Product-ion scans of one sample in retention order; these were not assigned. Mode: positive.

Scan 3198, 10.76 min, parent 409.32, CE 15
64.86; 47 / 97.62; 21 / 100.52; 22 / 107.09; 25 / 108.98; 22 / 115.43; 40 / 129.01; 33 / 138.96; 47 / 145.11; 30 / 163.07; 24
179.05; 23 / 189.07; 26 / 195.05; 31 / 207.55; 29 / 227.13; 29 / 242.83; 22 / 253.01; 27 / 262.99; 23 / 268.29; 139 / 269.28; 22
269.29; 26 / 284.18; 56 / 284.20; 34 / 294.60; 22 / 326.22; 23 / 328.13; 31 / 329.05; 52 / 330.96; 32 / 334.55; 29 / 339.15; 33
346.02; 30 / 351.30; 40 / 362.02; 49 / 390.18; 42 / 393.36; 49 / 409.31; 1000

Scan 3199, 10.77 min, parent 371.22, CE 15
75.03; 53 / 91.06; 64 / 119.01; 244 / 119.09; 98 / 121.02; 192 / 122.89; 18 / 135.00; 18 / 135.07; 29 / 137.02; 217 / 137.05; 43
145.06; 15 / 147.29; 13 / 159.08; 41 / 179.05; 1000 / 180.05; 13 / 193.06; 15 / 193.07; 19 / 195.04; 614 / 197.06; 209 / 211.11; 18
213.06; 59 / 213.06; 25 / 219.08; 96 / 221.10; 95 / 237.10; 298 / 239.11; 53 / 248.44; 21 / 255.09; 197 / 255.26; 76 / 268.29; 555
269.29; 129 / 273.10; 17 / 297.14; 46 / 337.31; 25 / 339.19; 78 / 357.20; 17

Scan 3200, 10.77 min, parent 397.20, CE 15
104.99; 67 / 117.97; 69 / 119.01; 271 / 119.09; 200 / 120.01; 71 / 121.02; 141 / 122.03; 57 / 137.02; 74 / 143.09; 72 / 145.10; 57
149.04; 71 / 153.02; 62 / 159.07; 59 / 177.07; 60 / 179.05; 1000 / 180.04; 68 / 180.05; 77 / 191.86; 54 / 195.05; 407 / 196.04; 125
197.06; 132 / 219.08; 200 / 221.10; 100 / 224.93; 55 / 237.10; 188 / 238.10; 66 / 255.09; 223 / 257.08; 83 / 275.61; 54 / 318.14; 54
339.19; 60 / 341.18; 71 / 381.32; 652 / 382.32; 76 / 390.97; 58 / 397.20; 901

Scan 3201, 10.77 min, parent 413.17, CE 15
95.09; 642 / 119.01; 558 / 145.08; 542 / 174.96; 221 / 174.97; 769 / 179.05; 279 / 180.05; 274 / 181.05; 209 / 209.14; 353 / 211.54; 1000
219.12; 234 / 219.47; 677 / 239.16; 279 / 241.11; 219 / 246.10; 318 / 255.93; 254 / 257.17; 209 / 270.02; 239 / 277.99; 184 / 278.90; 189
281.02; 304 / 293.06; 254 / 295.07; 224 / 297.49; 229 / 300.16; 204 / 320.29; 801 / 321.29; 214 / 325.30; 578 / 341.22; 209 / 345.21; 274
356.33; 209 / 363.69; 214 / 373.04; 214 / 398.35; 194 / 413.15; 194 / 413.17; 274

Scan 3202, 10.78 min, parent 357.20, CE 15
75.03; 125 / 112.12; 93 / 119.01; 646 / 120.01; 83 / 120.01; 89 / 121.01; 87 / 121.02; 181 / 134.02; 105 / 135.08; 143 / 137.02; 146
162.10; 97 / 164.02; 136 / 179.05; 1000 / 180.05; 412 / 181.03; 112 / 181.05; 112 / 181.44; 100 / 185.14; 84 / 186.07; 127 / 195.04; 153
195.05; 568 / 196.97; 117 / 197.06; 363 / 215.56; 93 / 221.10; 117 / 229.18; 228 / 237.09; 123 / 239.09; 133 / 255.09; 105 / 255.19; 120
255.19; 246 / 275.30; 146 / 278.98; 173 / 289.00; 181 / 339.19; 136 / 343.31; 98

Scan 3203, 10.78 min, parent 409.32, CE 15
109.11; 45 / 121.03; 77 / 121.08; 75 / 140.93; 50 / 150.07; 42 / 151.02; 45 / 179.05; 97 / 179.10; 54 / 182.12; 36 / 188.26; 42
192.09; 96 / 203.30; 35 / 206.11; 43 / 225.15; 41 / 227.11; 41 / 233.17; 58 / 268.29; 256 / 269.29; 55 / 273.10; 40 / 291.16; 42
306.24; 41 / 326.99; 48 / 337.18; 36 / 351.30; 204 / 352.31; 38 / 353.31; 61 / 353.69; 38 / 369.29; 38 / 372.06; 64 / 372.17; 74
372.25; 44 / 372.47; 81 / 396.06; 55 / 409.25; 38 / 409.29; 58 / 409.31; 1000

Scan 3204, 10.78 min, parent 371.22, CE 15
75.03; 100 / 91.06; 31 / 104.99; 34 / 104.99; 14 / 119.01; 340 / 119.09; 86 / 121.02; 105 / 135.07; 21 / 137.02; 120 / 137.05; 32
143.08; 14 / 145.06; 15 / 147.08; 16 / 153.01; 19 / 159.07; 17 / 179.05; 1000 / 180.05; 15 / 181.03; 16 / 187.58; 14 / 193.07; 37
195.04; 640 / 197.06; 226 / 213.06; 52 / 219.08; 107 / 221.10; 76 / 237.09; 239 / 239.11; 57 / 255.09; 137 / 255.25; 42 / 268.28; 361
269.28; 19 / 269.29; 83 / 286.28; 18 / 297.14; 27 / 339.19; 98 / 357.20; 30

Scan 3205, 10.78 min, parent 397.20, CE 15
75.03; 57 / 94.06; 92 / 104.99; 44 / 119.01; 366 / 119.06; 59 / 119.09; 64 / 120.01; 40 / 121.02; 177 / 137.02; 152 / 153.02; 63
159.07; 153 / 179.05; 1000 / 179.15; 77 / 180.04; 68 / 180.05; 208 / 180.08; 50 / 181.03; 42 / 195.04; 661 / 196.04; 88 / 197.04; 95
197.06; 111 / 213.06; 136 / 219.08; 92 / 219.09; 48 / 221.10; 43 / 227.03; 39 / 237.10; 305 / 239.11; 89 / 255.09; 201 / 256.08; 53
296.13; 66 / 305.73; 48 / 381.32; 342 / 382.32; 80 / 386.22; 41 / 397.20; 934

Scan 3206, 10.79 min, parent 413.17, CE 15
107.06; 235 / 153.06; 373 / 155.09; 219 / 164.12; 281 / 167.10; 668 / 172.88; 281 / 174.97; 418 / 179.05; 377 / 188.12; 383 / 192.98; 342
208.05; 342 / 211.08; 311 / 226.23; 291 / 227.12; 311 / 237.09; 479 / 239.11; 250 / 246.05; 245 / 252.97; 265 / 256.96; 311 / 293.06; 373
295.05; 352 / 296.31; 240 / 299.14; 296 / 320.86; 271 / 321.28; 301 / 330.03; 219 / 336.60; 271 / 341.02; 326 / 368.24; 373 / 373.19; 219
387.24; 306 / 394.29; 332 / 399.23; 362 / 413.13; 245 / 413.16; 1000 / 413.32; 367

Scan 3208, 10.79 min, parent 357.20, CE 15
54.68; 73 / 60.89; 74 / 74.61; 67 / 76.20; 127 / 77.01; 73 / 82.33; 76 / 85.47; 72 / 107.02; 69 / 110.48; 113 / 116.66; 70
119.01; 175 / 119.10; 98 / 121.02; 104 / 133.26; 87 / 137.02; 92 / 153.02; 76 / 175.09; 82 / 179.05; 1000 / 179.35; 71 / 180.05; 117
195.04; 309 / 195.05; 109 / 196.05; 129 / 197.06; 96 / 198.07; 82 / 217.15; 91 / 222.07; 82 / 228.21; 101 / 237.09; 147 / 241.63; 78
255.09; 82 / 283.07; 71 / 306.87; 68 / 323.18; 70 / 332.27; 96 / 344.70; 85

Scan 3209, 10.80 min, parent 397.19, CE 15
98.00; 76 / 119.01; 609 / 119.09; 179 / 135.07; 83 / 137.02; 68 / 159.08; 83 / 178.69; 73 / 179.05; 617 / 179.05; 570 / 180.05; 178
180.05; 153 / 181.05; 113 / 183.07; 65 / 194.21; 66 / 195.04; 776 / 197.04; 141 / 197.06; 264 / 198.07; 78 / 213.06; 114 / 216.04; 76
219.08; 266 / 221.10; 312 / 224.01; 93 / 230.64; 91 / 237.10; 208 / 255.09; 249 / 255.11; 69 / 256.09; 73 / 267.14; 74 / 311.44; 81
381.32; 337 / 382.32; 107 / 382.34; 88 / 397.19; 1000 / 397.22; 71 / 397.42; 90

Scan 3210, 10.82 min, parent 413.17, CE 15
52.86; 311 / 56.97; 373 / 104.99; 462 / 118.10; 255 / 174.97; 274 / 180.10; 476 / 185.15; 290 / 192.12; 338 / 209.15; 283 / 225.02; 297
236.83; 283 / 238.07; 421 / 238.99; 248 / 262.14; 545 / 263.27; 228 / 267.13; 241 / 274.25; 228 / 277.09; 359 / 284.26; 276 / 288.14; 421
291.19; 366 / 293.05; 1000 / 293.06; 608 / 294.05; 386 / 309.14; 283 / 313.23; 241 / 314.20; 663 / 339.18; 345 / 350.97; 448 / 352.18; 386
372.05; 317 / 394.38; 738 / 398.24; 373 / 413.16; 716 / 413.17; 437 / 413.30; 298

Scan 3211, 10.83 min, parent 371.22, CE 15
75.03; 94 / 91.06; 19 / 119.01; 333 / 119.09; 75 / 121.02; 120 / 135.00; 36 / 135.07; 24 / 137.02; 172 / 137.05; 23 / 145.06; 18
153.01; 37 / 159.08; 20 / 179.05; 1000 / 181.03; 14 / 193.06; 34 / 195.05; 609 / 197.06; 244 / 209.06; 13 / 213.06; 78 / 214.99; 14
219.08; 124 / 221.10; 175 / 237.10; 203 / 239.11; 44 / 239.12; 18 / 247.20; 32 / 248.63; 14 / 255.09; 106 / 255.11; 37 / 255.25; 25
268.29; 33 / 269.29; 15 / 273.10; 22 / 297.14; 55 / 339.18; 50 / 357.20; 17

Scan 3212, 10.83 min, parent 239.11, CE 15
68.06; 221 / 95.27; 133 / 111.98; 139 / 119.01; 160 / 119.04; 154 / 123.09; 127 / 127.99; 157 / 129.08; 365 / 135.00; 236 / 142.08; 251
151.05; 196 / 153.02; 147 / 153.07; 178 / 162.07; 118 / 173.81; 136 / 178.98; 312 / 179.05; 1000 / 179.10; 145 / 179.98; 139 / 183.10; 160
193.11; 178 / 194.12; 302 / 194.98; 160 / 195.05; 157 / 196.04; 160 / 197.04; 501 / 198.04; 118 / 198.06; 118 / 203.10; 142 / 208.14; 121
211.00; 154 / 215.04; 130 / 217.12; 124 / 221.06; 257 / 225.03; 118 / 239.22; 239

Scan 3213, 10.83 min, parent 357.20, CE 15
75.03; 424 / 83.35; 112 / 85.02; 103 / 89.01; 128 / 91.06; 103 / 99.03; 142 / 109.11; 166 / 115.07; 276 / 119.01; 318 / 121.01; 127
121.02; 148 / 137.02; 136 / 145.01; 128 / 177.18; 118 / 179.05; 746 / 179.05; 1000 / 181.05; 279 / 195.04; 169 / 196.05; 117 / 197.06; 218
197.12; 128 / 208.14; 148 / 219.08; 162 / 221.10; 112 / 249.11; 118 / 255.09; 105 / 255.19; 109 / 271.19; 140 / 283.88; 136 / 284.11; 110
287.07; 367 / 295.12; 110 / 297.28; 195 / 341.24; 152 / 356.82; 191 / 357.24; 109

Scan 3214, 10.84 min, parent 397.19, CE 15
75.03; 68 / 91.06; 56 / 119.01; 175 / 119.09; 87 / 120.10; 32 / 121.02; 124 / 135.01; 34 / 137.02; 160 / 147.03; 38 / 155.32; 40
157.08; 35 / 158.99; 36 / 179.05; 609 / 179.10; 32 / 180.05; 260 / 195.04; 237 / 196.05; 49 / 197.06; 133 / 198.06; 34 / 211.16; 31
213.06; 118 / 219.09; 80 / 221.10; 116 / 235.22; 30 / 237.10; 135 / 255.11; 39 / 257.11; 32 / 257.91; 42 / 260.81; 56 / 295.13; 45
296.32; 32 / 340.45; 36 / 366.35; 52 / 381.32; 270 / 382.32; 38 / 397.20; 1000

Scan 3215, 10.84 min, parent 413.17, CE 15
97.07; 874 / 116.08; 549 / 119.01; 694 / 145.11; 865 / 155.06; 450 / 171.01; 432 / 173.11; 802 / 174.97; 901 / 179.05; 360 / 184.22; 441
188.98; 406 / 193.03; 937 / 195.04; 387 / 207.21; 748 / 209.06; 450 / 216.19; 450 / 217.08; 487 / 222.95; 396 / 234.97; 613 / 237.10; 712
238.24; 766 / 252.14; 604 / 256.11; 640 / 263.15; 667 / 273.26; 729 / 277.95; 369 / 293.06; 1000 / 299.65; 604 / 300.16; 423 / 316.81; 504
331.12; 559 / 356.32; 342 / 394.37; 369 / 397.75; 504 / 413.18; 450 / 413.28; 496

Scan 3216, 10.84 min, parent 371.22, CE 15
75.03; 72 / 91.06; 31 / 104.99; 26 / 119.01; 279 / 119.09; 89 / 121.02; 190 / 131.04; 14 / 135.00; 20 / 135.07; 25 / 137.02; 129
137.05; 13 / 145.06; 13 / 153.01; 24 / 159.08; 26 / 177.09; 14 / 179.05; 1000 / 193.07; 35 / 195.04; 674 / 197.06; 318 / 213.06; 92
217.07; 13 / 219.08; 122 / 221.10; 70 / 235.08; 29 / 237.10; 267 / 239.11; 86 / 255.09; 203 / 255.11; 33 / 255.25; 30 / 268.29; 22
273.10; 18 / 281.10; 15 / 297.13; 61 / 337.17; 16 / 339.19; 67 / 357.20; 20

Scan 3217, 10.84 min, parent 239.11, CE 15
67.06; 438 / 77.04; 450 / 104.07; 615 / 113.97; 249 / 115.06; 201 / 119.01; 668 / 119.06; 308 / 131.33; 314 / 135.00; 450 / 135.04; 645
136.03; 195 / 136.08; 420 / 137.05; 438 / 139.07; 296 / 168.07; 278 / 170.11; 296 / 176.08; 633 / 178.98; 254 / 179.05; 325 / 179.98; 1000
180.11; 183 / 180.96; 763 / 180.98; 373 / 181.08; 491 / 191.02; 592 / 192.99; 243 / 193.12; 195 / 196.96; 296 / 197.04; 420 / 198.04; 491
211.01; 355 / 213.15; 314 / 216.05; 426 / 224.58; 254 / 225.02; 219 / 225.09; 260

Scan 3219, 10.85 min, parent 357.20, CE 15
51.78; 96 / 52.91; 78 / 62.99; 84 / 71.17; 114 / 89.11; 94 / 100.08; 77 / 107.31; 86 / 111.05; 85 / 119.01; 139 / 119.09; 132
121.20; 80 / 122.64; 187 / 127.40; 120 / 132.06; 84 / 135.07; 96 / 139.02; 101 / 141.78; 82 / 174.67; 106 / 179.05; 1000 / 180.05; 154
182.80; 101 / 193.06; 145 / 193.07; 90 / 195.04; 464 / 196.04; 117 / 197.06; 137 / 202.12; 87 / 224.08; 87 / 255.08; 89 / 264.46; 105
264.96; 82 / 277.81; 118 / 283.43; 104 / 316.23; 114 / 349.23; 80 / 357.23; 91

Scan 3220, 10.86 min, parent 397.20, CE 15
75.03; 157 / 91.06; 83 / 107.10; 107 / 119.00; 71 / 119.01; 290 / 119.09; 111 / 121.02; 216 / 137.02; 286 / 145.06; 73 / 155.04; 73
156.05; 53 / 179.05; 1000 / 180.05; 181 / 181.05; 102 / 195.05; 627 / 197.04; 111 / 197.06; 301 / 213.06; 97 / 219.08; 92 / 220.09; 55
221.10; 107 / 222.10; 47 / 226.15; 45 / 237.09; 68 / 237.10; 115 / 238.10; 58 / 239.11; 142 / 257.07; 59 / 293.11; 45 / 332.94; 47
381.32; 300 / 381.33; 141 / 382.33; 88 / 382.34; 52 / 397.19; 992 / 397.50; 79

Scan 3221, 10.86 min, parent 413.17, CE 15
105.03; 692 / 119.01; 833 / 131.50; 500 / 133.11; 340 / 140.79; 641 / 160.99; 776 / 169.11; 468 / 171.11; 410 / 175.09; 609 / 175.97; 276
176.10; 359 / 179.05; 692 / 188.99; 397 / 195.05; 289 / 197.06; 289 / 207.74; 295 / 221.08; 1000 / 230.91; 596 / 239.11; 263 / 241.11; 500
251.01; 859 / 292.08; 301 / 298.21; 269 / 299.00; 378 / 310.34; 340 / 317.92; 551 / 325.30; 365 / 325.87; 397 / 326.70; 680 / 326.99; 321
381.98; 981 / 394.38; 314 / 396.02; 372 / 407.32; 404 / 413.16; 263 / 413.17; 603

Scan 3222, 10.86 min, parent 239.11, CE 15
75.03; 222 / 93.07; 217 / 105.02; 364 / 135.00; 792 / 135.07; 586 / 136.00; 242 / 136.99; 268 / 137.05; 273 / 142.09; 202 / 145.93; 369
152.07; 197 / 153.01; 370 / 160.09; 247 / 167.08; 439 / 169.01; 298 / 178.09; 202 / 178.98; 717 / 179.05; 348 / 181.06; 252 / 182.96; 263
183.05; 293 / 192.99; 611 / 194.97; 444 / 195.98; 207 / 196.05; 268 / 196.95; 217 / 196.99; 406 / 197.03; 348 / 197.04; 1000 / 197.99; 212
198.05; 252 / 198.11; 202 / 225.05; 323 / 225.09; 313 / 225.18; 298 / 239.16; 192

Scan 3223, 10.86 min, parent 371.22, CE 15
75.03; 97 / 91.06; 37 / 104.99; 26 / 105.02; 13 / 119.01; 304 / 119.10; 112 / 121.02; 171 / 135.07; 36 / 137.02; 195 / 145.06; 15
153.02; 17 / 159.04; 20 / 179.05; 1000 / 183.03; 14 / 193.07; 39 / 195.04; 628 / 195.07; 18 / 197.06; 305 / 203.98; 13 / 211.11; 13
213.06; 44 / 219.08; 105 / 221.10; 132 / 235.08; 21 / 237.10; 253 / 239.11; 85 / 255.09; 172 / 255.11; 27 / 267.02; 18 / 268.28; 22
273.09; 18 / 295.13; 23 / 297.13; 22 / 339.19; 47 / 339.20; 13 / 357.20; 39

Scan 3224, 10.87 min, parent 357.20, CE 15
75.03; 65 / 101.05; 70 / 119.01; 206 / 119.01; 91 / 119.09; 237 / 120.01; 180 / 120.99; 89 / 121.02; 126 / 131.06; 112 / 135.00; 77
135.07; 93 / 137.02; 101 / 157.04; 78 / 158.75; 70 / 159.08; 57 / 161.09; 191 / 179.05; 1000 / 179.05; 245 / 180.05; 117 / 189.74; 57
193.15; 63 / 195.04; 629 / 196.05; 113 / 197.06; 365 / 198.06; 55 / 215.10; 55 / 221.72; 71 / 227.15; 75 / 237.10; 201 / 238.18; 90
240.11; 141 / 255.09; 73 / 305.85; 200 / 325.24; 87 / 330.24; 57 / 339.18; 95

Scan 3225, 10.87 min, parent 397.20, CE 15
75.03; 139 / 104.99; 137 / 119.01; 450 / 119.10; 105 / 121.02; 340 / 135.00; 76 / 137.02; 258 / 142.92; 50 / 143.04; 92 / 155.04; 56
155.27; 52 / 179.05; 1000 / 180.05; 182 / 181.05; 89 / 181.78; 54 / 193.06; 119 / 195.04; 759 / 197.06; 222 / 198.07; 91 / 213.06; 63
213.06; 64 / 213.12; 52 / 216.80; 61 / 219.08; 152 / 221.10; 61 / 237.10; 306 / 238.10; 101 / 242.60; 107 / 255.09; 154 / 255.60; 56
256.09; 86 / 268.16; 52 / 381.32; 360 / 382.32; 69 / 382.33; 198 / 397.19; 928

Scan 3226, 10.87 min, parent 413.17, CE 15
93.98; 296 / 108.27; 376 / 119.01; 263 / 137.02; 387 / 147.21; 285 / 158.08; 220 / 174.97; 301 / 179.05; 1000 / 186.96; 650 / 191.16; 253
194.98; 479 / 195.04; 333 / 199.06; 220 / 209.06; 333 / 211.15; 242 / 214.15; 247 / 241.21; 237 / 255.15; 269 / 259.41; 247 / 293.05; 402
293.06; 432 / 311.07; 355 / 312.07; 226 / 316.06; 403 / 322.23; 253 / 326.22; 253 / 327.21; 215 / 331.34; 269 / 352.12; 274 / 372.44; 306
375.19; 382 / 393.43; 575 / 394.37; 231 / 395.34; 602 / 396.46; 349 / 413.26; 226

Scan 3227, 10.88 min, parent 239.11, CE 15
95.09; 159 / 106.96; 133 / 116.99; 144 / 117.08; 147 / 121.11; 125 / 125.03; 225 / 125.11; 155 / 128.07; 173 / 132.10; 162 / 135.00; 236
135.04; 232 / 145.11; 133 / 147.33; 162 / 155.09; 218 / 157.55; 206 / 161.04; 151 / 164.96; 155 / 170.71; 413 / 177.18; 129 / 178.98; 406
179.05; 415 / 183.10; 125 / 194.09; 159 / 194.98; 1000 / 197.04; 298 / 197.04; 196 / 197.06; 159 / 197.97; 170 / 203.20; 188 / 208.05; 247
211.16; 232 / 214.06; 339 / 222.11; 398 / 225.09; 302 / 227.07; 155 / 239.17; 280

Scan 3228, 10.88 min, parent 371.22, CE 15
75.03; 66 / 91.06; 50 / 104.99; 31 / 119.01; 305 / 119.10; 87 / 121.02; 141 / 121.10; 12 / 135.00; 17 / 135.04; 21 / 135.07; 22
137.02; 131 / 137.05; 15 / 145.06; 20 / 153.02; 22 / 179.05; 1000 / 193.06; 52 / 195.05; 503 / 195.08; 27 / 197.06; 315 / 211.21; 12
213.05; 38 / 213.06; 54 / 219.08; 113 / 221.10; 42 / 221.10; 63 / 235.08; 19 / 237.10; 229 / 239.11; 67 / 255.09; 150 / 255.11; 20
268.29; 19 / 295.12; 32 / 297.14; 28 / 315.14; 14 / 339.19; 93 / 357.20; 36

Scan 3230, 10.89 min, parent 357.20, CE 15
65.98; 113 / 66.99; 110 / 77.50; 116 / 85.46; 161 / 104.99; 190 / 111.03; 107 / 119.01; 197 / 119.01; 298 / 120.01; 313 / 120.58; 102
137.02; 116 / 145.41; 107 / 159.08; 139 / 176.16; 135 / 179.05; 1000 / 180.05; 136 / 181.04; 208 / 187.04; 109 / 193.21; 168 / 195.04; 212
195.05; 228 / 196.05; 220 / 210.44; 117 / 212.95; 109 / 221.72; 102 / 224.96; 120 / 244.16; 109 / 253.29; 120 / 255.09; 169 / 256.08; 194
283.76; 117 / 287.84; 161 / 288.41; 143 / 306.08; 114 / 311.72; 134 / 342.06; 113

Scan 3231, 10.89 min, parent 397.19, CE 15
75.03; 68 / 91.06; 70 / 119.01; 197 / 119.10; 85 / 120.01; 57 / 121.02; 123 / 137.02; 52 / 156.05; 37 / 159.07; 55 / 177.04; 59
179.05; 1000 / 180.05; 72 / 193.12; 47 / 194.06; 64 / 195.04; 443 / 196.05; 38 / 196.05; 40 / 197.04; 34 / 197.05; 53 / 197.06; 168
211.08; 34 / 219.08; 39 / 221.10; 113 / 237.09; 114 / 238.09; 69 / 239.11; 35 / 255.09; 128 / 256.09; 45 / 297.14; 39 / 370.89; 50
381.32; 322 / 382.33; 64 / 383.33; 41 / 389.75; 45 / 397.19; 872 / 397.43; 51

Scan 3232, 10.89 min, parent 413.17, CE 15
91.06; 626 / 105.08; 668 / 114.96; 322 / 114.99; 233 / 125.11; 298 / 139.02; 423 / 152.08; 650 / 171.88; 489 / 172.23; 298 / 174.97; 677
179.05; 541 / 197.07; 566 / 216.12; 352 / 221.10; 304 / 239.20; 322 / 255.08; 334 / 265.07; 233 / 274.41; 304 / 281.87; 388 / 282.29; 501
282.91; 477 / 293.05; 704 / 301.36; 382 / 302.12; 292 / 308.39; 406 / 316.68; 274 / 331.02; 245 / 342.31; 268 / 368.83; 531 / 369.41; 465
372.27; 1000 / 394.36; 370 / 397.16; 334 / 397.29; 322 / 403.74; 274 / 413.32; 471

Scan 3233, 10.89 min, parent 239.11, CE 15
80.06; 556 / 82.08; 298 / 91.06; 563 / 103.03; 397 / 106.99; 411 / 119.01; 503 / 121.00; 1000 / 121.02; 212 / 125.00; 271 / 133.11; 311
135.00; 629 / 136.01; 543 / 137.00; 271 / 137.03; 225 / 143.10; 603 / 150.99; 245 / 178.09; 444 / 178.98; 595 / 179.98; 605 / 180.05; 722
180.98; 384 / 181.12; 258 / 181.96; 265 / 192.93; 245 / 192.99; 704 / 194.97; 748 / 195.04; 417 / 197.04; 537 / 197.08; 265 / 198.97; 271
200.05; 404 / 208.11; 371 / 223.14; 278 / 225.02; 225 / 225.09; 616 / 239.13; 543

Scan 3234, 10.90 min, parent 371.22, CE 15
75.03; 64 / 91.06; 38 / 104.99; 26 / 119.01; 372 / 119.09; 92 / 121.02; 193 / 133.03; 19 / 135.00; 14 / 135.04; 20 / 135.07; 13
135.08; 15 / 137.02; 165 / 137.05; 15 / 159.07; 16 / 161.06; 13 / 165.03; 15 / 179.05; 1000 / 181.03; 15 / 193.07; 22 / 195.04; 612
197.06; 208 / 213.06; 52 / 219.08; 124 / 221.10; 107 / 235.08; 17 / 237.10; 198 / 239.11; 48 / 239.12; 18 / 250.99; 12 / 255.09; 138
255.11; 14 / 268.29; 19 / 297.14; 17 / 339.19; 79 / 339.19; 27 / 357.20; 26

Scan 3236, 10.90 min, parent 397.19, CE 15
59.80; 36 / 75.03; 121 / 91.06; 40 / 119.01; 345 / 119.10; 68 / 119.25; 50 / 120.00; 57 / 121.02; 69 / 121.02; 158 / 128.07; 35
135.07; 52 / 137.02; 184 / 141.01; 60 / 145.06; 36 / 158.08; 36 / 179.05; 975 / 180.05; 208 / 181.05; 45 / 191.16; 42 / 195.05; 582
197.06; 248 / 201.94; 41 / 219.08; 138 / 221.10; 64 / 237.09; 106 / 239.14; 36 / 253.13; 58 / 268.28; 44 / 281.27; 54 / 295.12; 54
339.18; 43 / 349.58; 37 / 381.33; 432 / 397.19; 1000 / 397.30; 53 / 397.38; 35

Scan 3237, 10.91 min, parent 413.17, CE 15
69.07; 316 / 87.01; 368 / 95.28; 384 / 96.09; 301 / 97.00; 489 / 107.09; 496 / 118.09; 286 / 127.88; 331 / 130.07; 271 / 144.09; 451
158.11; 400 / 185.03; 346 / 189.14; 654 / 195.04; 293 / 198.93; 504 / 211.12; 316 / 219.08; 489 / 221.06; 542 / 225.07; 338 / 239.50; 248
242.94; 353 / 261.08; 331 / 268.17; 316 / 293.06; 1000 / 293.17; 278 / 297.00; 301 / 297.27; 646 / 318.16; 571 / 329.00; 256 / 331.18; 451
357.20; 263 / 374.30; 504 / 399.26; 398 / 413.16; 848 / 413.17; 332 / 413.32; 481

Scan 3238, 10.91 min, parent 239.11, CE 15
103.06; 245 / 107.09; 260 / 109.06; 219 / 113.97; 297 / 119.01; 281 / 119.10; 354 / 124.96; 302 / 128.07; 281 / 128.11; 307 / 135.01; 1000
141.08; 229 / 142.09; 266 / 150.93; 297 / 163.16; 755 / 166.06; 438 / 167.09; 479 / 171.43; 219 / 177.97; 432 / 178.98; 656 / 178.99; 370
179.05; 630 / 179.98; 307 / 181.11; 339 / 183.09; 510 / 186.53; 297 / 193.00; 931 / 194.98; 406 / 195.04; 510 / 197.04; 438 / 197.05; 305
198.05; 281 / 210.07; 380 / 213.05; 260 / 215.16; 224 / 225.09; 307 / 228.08; 307

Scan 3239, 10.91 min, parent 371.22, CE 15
75.03; 53 / 91.06; 42 / 103.01; 10 / 104.99; 21 / 119.01; 383 / 119.09; 95 / 121.02; 127 / 135.07; 37 / 137.02; 114 / 137.05; 24
153.01; 14 / 159.08; 19 / 163.02; 23 / 179.05; 1000 / 193.07; 41 / 195.05; 522 / 195.08; 28 / 197.06; 232 / 213.06; 51 / 213.06; 19
219.08; 58 / 221.10; 77 / 235.08; 22 / 237.09; 230 / 239.11; 83 / 255.09; 154 / 257.12; 10 / 267.02; 10 / 273.10; 14 / 295.12; 10
297.14; 33 / 339.19; 44 / 339.20; 21 / 352.31; 11 / 357.20; 34

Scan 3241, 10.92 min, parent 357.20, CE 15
61.94; 85 / 68.95; 175 / 79.46; 126 / 95.62; 87 / 98.92; 121 / 117.81; 86 / 119.01; 648 / 120.97; 93 / 121.02; 223 / 124.22; 77
137.02; 113 / 145.28; 87 / 152.62; 100 / 157.69; 75 / 160.82; 80 / 169.17; 113 / 171.09; 80 / 174.70; 78 / 175.66; 102 / 179.05; 1000
192.05; 84 / 195.05; 783 / 196.04; 187 / 197.06; 149 / 201.65; 89 / 212.98; 147 / 228.91; 75 / 232.21; 82 / 235.74; 83 / 255.09; 249
257.27; 96 / 260.96; 135 / 268.36; 100 / 273.10; 93 / 314.16; 84 / 323.04; 77

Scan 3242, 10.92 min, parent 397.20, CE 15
75.03; 73 / 91.06; 84 / 101.82; 59 / 104.99; 47 / 119.01; 380 / 119.09; 156 / 120.01; 45 / 121.02; 69 / 137.02; 49 / 145.08; 39
179.05; 823 / 180.05; 277 / 181.05; 49 / 193.06; 40 / 193.07; 56 / 194.06; 37 / 195.04; 496 / 196.04; 78 / 196.05; 107 / 197.06; 227
199.06; 57 / 213.06; 65 / 219.08; 87 / 237.09; 127 / 237.10; 66 / 238.10; 46 / 239.11; 63 / 255.09; 166 / 255.11; 87 / 295.12; 81
340.19; 67 / 350.17; 44 / 381.33; 89 / 381.34; 49 / 382.33; 67 / 397.19; 1000

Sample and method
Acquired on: Waters SYNAPT G2-S
